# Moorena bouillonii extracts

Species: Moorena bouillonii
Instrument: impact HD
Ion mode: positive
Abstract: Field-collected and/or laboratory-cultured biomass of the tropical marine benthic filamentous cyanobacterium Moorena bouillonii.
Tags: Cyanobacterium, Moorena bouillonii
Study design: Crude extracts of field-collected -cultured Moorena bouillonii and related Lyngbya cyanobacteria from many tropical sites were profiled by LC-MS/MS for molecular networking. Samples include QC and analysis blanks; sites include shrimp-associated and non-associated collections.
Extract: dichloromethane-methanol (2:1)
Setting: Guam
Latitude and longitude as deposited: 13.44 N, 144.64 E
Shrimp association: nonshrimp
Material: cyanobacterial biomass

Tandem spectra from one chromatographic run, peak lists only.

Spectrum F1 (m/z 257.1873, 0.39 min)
{79.022, 6.0}
{83.029, 3.8}
{103.025, 6.0}
{105.041, 98.6}
{106.045, 8.8}
{153.116, 10.4}
{187.104, 33.1}
{188.106, 3.4}
{229.118, 2.1}
{257.187, 100.0}

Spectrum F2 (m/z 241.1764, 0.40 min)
{86.066, 13.9}
{100.083, 22.7}
{113.044, 31.8}
{128.081, 19.8}
{141.042, 96.3}
{142.049, 30.2}
{154.136, 100.0}
{198.118, 19.9}
{213.179, 35.2}
{241.177, 24.6}

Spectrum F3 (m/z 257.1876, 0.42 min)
{79.022, 4.8}
{105.041, 100.0}
{106.044, 7.8}
{153.116, 9.2}
{187.103, 26.8}
{227.067, 4.7}
{229.119, 4.4}
{241.082, 5.2}
{242.091, 5.9}
{257.187, 77.9}

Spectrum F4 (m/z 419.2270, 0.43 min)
{105.041, 32.6}
{162.069, 4.7}
{186.096, 4.5}
{209.056, 7.9}
{236.058, 4.3}
{237.123, 4.3}
{319.171, 13.6}
{320.174, 4.4}
{401.217, 12.2}
{419.227, 100.0}

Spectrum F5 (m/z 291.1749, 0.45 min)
{79.023, 9.6}
{91.024, 6.2}
{93.040, 7.0}
{105.042, 100.0}
{106.047, 8.8}
{145.078, 6.0}
{147.055, 7.7}
{162.070, 12.0}
{187.103, 16.3}
{291.174, 82.1}

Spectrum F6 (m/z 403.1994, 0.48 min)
{123.995, 5.0}
{220.062, 39.4}
{221.066, 5.0}
{238.074, 100.0}
{239.078, 13.9}
{240.073, 5.1}
{283.133, 26.6}
{284.135, 5.4}
{343.194, 5.1}
{403.198, 5.7}

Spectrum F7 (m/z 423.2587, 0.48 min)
{105.041, 7.9}
{117.043, 9.2}
{145.042, 8.3}
{163.055, 7.6}
{177.071, 82.3}
{178.074, 11.4}
{187.104, 48.2}
{363.200, 100.0}
{364.201, 27.4}
{423.259, 42.1}

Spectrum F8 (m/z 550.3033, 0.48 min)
{100.084, 4.5}
{114.101, 100.0}
{115.105, 11.2}
{160.111, 6.6}
{162.069, 4.1}
{163.020, 20.3}
{377.155, 10.7}
{486.303, 57.6}
{487.305, 16.9}
{550.302, 35.0}

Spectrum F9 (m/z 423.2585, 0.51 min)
{105.041, 11.2}
{117.043, 15.0}
{177.071, 76.5}
{178.073, 10.4}
{187.104, 42.9}
{188.107, 9.0}
{236.058, 13.0}
{363.199, 100.0}
{364.202, 22.4}
{423.257, 31.8}

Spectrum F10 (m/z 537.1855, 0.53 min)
{351.054, 2.1}
{353.036, 1.5}
{367.049, 2.1}
{392.145, 3.2}
{422.121, 2.6}
{434.156, 2.1}
{479.142, 5.7}
{480.163, 12.9}
{481.163, 3.6}
{537.186, 100.0}

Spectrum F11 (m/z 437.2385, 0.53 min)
{86.065, 28.5}
{103.025, 8.0}
{114.100, 11.9}
{131.024, 100.0}
{132.028, 14.1}
{162.071, 9.1}
{176.087, 9.7}
{276.050, 4.9}
{306.137, 28.9}
{307.140, 8.1}

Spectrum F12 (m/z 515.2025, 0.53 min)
{146.022, 7.8}
{182.007, 55.4}
{183.009, 5.3}
{200.020, 100.0}
{201.022, 11.8}
{242.035, 6.9}
{299.058, 12.7}
{327.055, 31.8}
{345.066, 24.2}
{515.202, 6.4}

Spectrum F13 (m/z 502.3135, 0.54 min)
{133.039, 26.1}
{161.062, 25.1}
{253.108, 36.6}
{294.138, 37.7}
{322.134, 100.0}
{323.136, 25.1}
{340.145, 45.4}
{382.194, 88.8}
{383.198, 25.2}
{442.255, 31.9}

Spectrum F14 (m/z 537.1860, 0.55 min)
{351.054, 2.1}
{367.051, 1.8}
{392.143, 4.2}
{420.186, 1.6}
{422.118, 2.4}
{434.157, 2.9}
{479.142, 6.0}
{480.163, 13.8}
{481.164, 3.9}
{537.186, 100.0}

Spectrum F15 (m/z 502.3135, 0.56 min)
{133.040, 30.0}
{161.061, 26.9}
{253.108, 39.0}
{294.138, 35.7}
{310.133, 25.0}
{322.134, 100.0}
{323.138, 28.9}
{340.146, 49.8}
{382.194, 81.3}
{442.254, 35.0}

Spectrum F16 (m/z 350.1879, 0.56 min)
{99.014, 5.7}
{121.038, 2.4}
{144.057, 3.1}
{147.046, 4.1}
{162.070, 100.0}
{163.073, 10.3}
{174.071, 16.3}
{175.075, 2.5}
{222.133, 3.8}
{260.113, 2.3}

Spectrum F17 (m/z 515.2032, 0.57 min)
{146.021, 8.7}
{162.070, 5.1}
{182.008, 41.0}
{200.020, 100.0}
{201.022, 7.1}
{242.034, 9.4}
{299.059, 8.9}
{305.035, 5.4}
{327.054, 25.5}
{345.066, 23.7}

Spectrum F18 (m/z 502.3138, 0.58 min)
{133.040, 24.1}
{160.053, 19.9}
{161.061, 22.7}
{253.108, 42.1}
{294.138, 28.7}
{322.133, 100.0}
{323.137, 23.4}
{340.145, 40.5}
{382.194, 71.8}
{442.253, 21.9}

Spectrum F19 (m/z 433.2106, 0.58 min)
{194.045, 56.2}
{224.058, 15.2}
{236.059, 100.0}
{237.061, 17.7}
{256.086, 15.4}
{268.087, 79.4}
{269.091, 14.7}
{285.114, 9.1}
{367.166, 8.8}
{433.210, 11.5}

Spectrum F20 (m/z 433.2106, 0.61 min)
{194.045, 54.1}
{195.047, 9.3}
{224.058, 15.6}
{236.059, 100.0}
{237.063, 16.1}
{256.087, 14.4}
{268.088, 69.2}
{269.091, 11.6}
{285.113, 9.3}
{367.164, 9.5}

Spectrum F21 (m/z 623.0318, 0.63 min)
{331.945, 10.6}
{393.964, 21.4}
{413.971, 12.8}
{415.967, 11.8}
{455.983, 16.7}
{475.991, 20.2}
{477.986, 34.2}
{540.005, 90.6}
{558.016, 28.6}
{623.032, 100.0}

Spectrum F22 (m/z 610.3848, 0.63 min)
{114.101, 100.0}
{115.103, 8.6}
{162.070, 2.5}
{529.297, 12.0}
{530.297, 3.1}
{610.385, 13.6}

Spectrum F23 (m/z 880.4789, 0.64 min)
{243.155, 31.3}
{306.232, 21.0}
{357.103, 37.4}
{395.318, 17.5}
{439.312, 59.5}
{440.318, 16.3}
{442.160, 100.0}
{443.166, 15.3}
{753.375, 15.2}
{880.474, 44.2}

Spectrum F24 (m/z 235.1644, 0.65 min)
{79.023, 10.2}
{91.025, 9.3}
{93.040, 12.4}
{103.026, 9.8}
{105.042, 100.0}
{106.046, 7.6}
{117.043, 6.9}
{119.057, 6.4}
{146.038, 5.4}
{169.084, 5.5}

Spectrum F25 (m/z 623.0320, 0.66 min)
{393.964, 19.4}
{413.971, 10.9}
{415.967, 11.0}
{455.984, 16.9}
{475.990, 20.0}
{477.986, 32.3}
{540.004, 85.4}
{541.008, 9.5}
{558.015, 28.0}
{623.032, 100.0}

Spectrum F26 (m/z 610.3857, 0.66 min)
{114.101, 100.0}
{115.104, 7.8}
{163.055, 10.0}
{174.074, 6.4}
{190.067, 3.4}
{529.296, 24.4}
{530.296, 6.9}
{549.298, 3.6}
{552.330, 2.8}
{610.382, 14.3}

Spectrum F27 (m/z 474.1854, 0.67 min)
{235.021, 8.3}
{265.031, 12.7}
{277.035, 100.0}
{278.035, 14.9}
{279.033, 8.4}
{295.047, 7.6}
{297.060, 12.9}
{309.062, 56.9}
{310.064, 10.7}
{474.183, 19.1}

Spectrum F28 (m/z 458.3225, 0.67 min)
{105.041, 2.4}
{134.072, 6.1}
{162.069, 31.9}
{163.073, 5.5}
{203.125, 6.5}
{219.158, 100.0}
{220.161, 19.1}
{221.162, 3.0}
{222.131, 2.6}

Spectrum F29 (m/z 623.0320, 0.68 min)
{331.945, 12.6}
{393.965, 22.5}
{413.971, 13.8}
{415.967, 13.4}
{455.983, 19.0}
{475.990, 21.9}
{477.986, 36.0}
{540.004, 93.7}
{558.015, 31.9}
{623.032, 100.0}

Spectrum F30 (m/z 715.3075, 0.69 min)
{491.185, 25.6}
{588.243, 100.0}
{589.244, 33.8}
{590.244, 20.3}
{616.237, 65.5}
{617.241, 20.6}
{618.246, 21.9}
{687.313, 48.2}
{688.317, 27.7}
{715.307, 95.4}
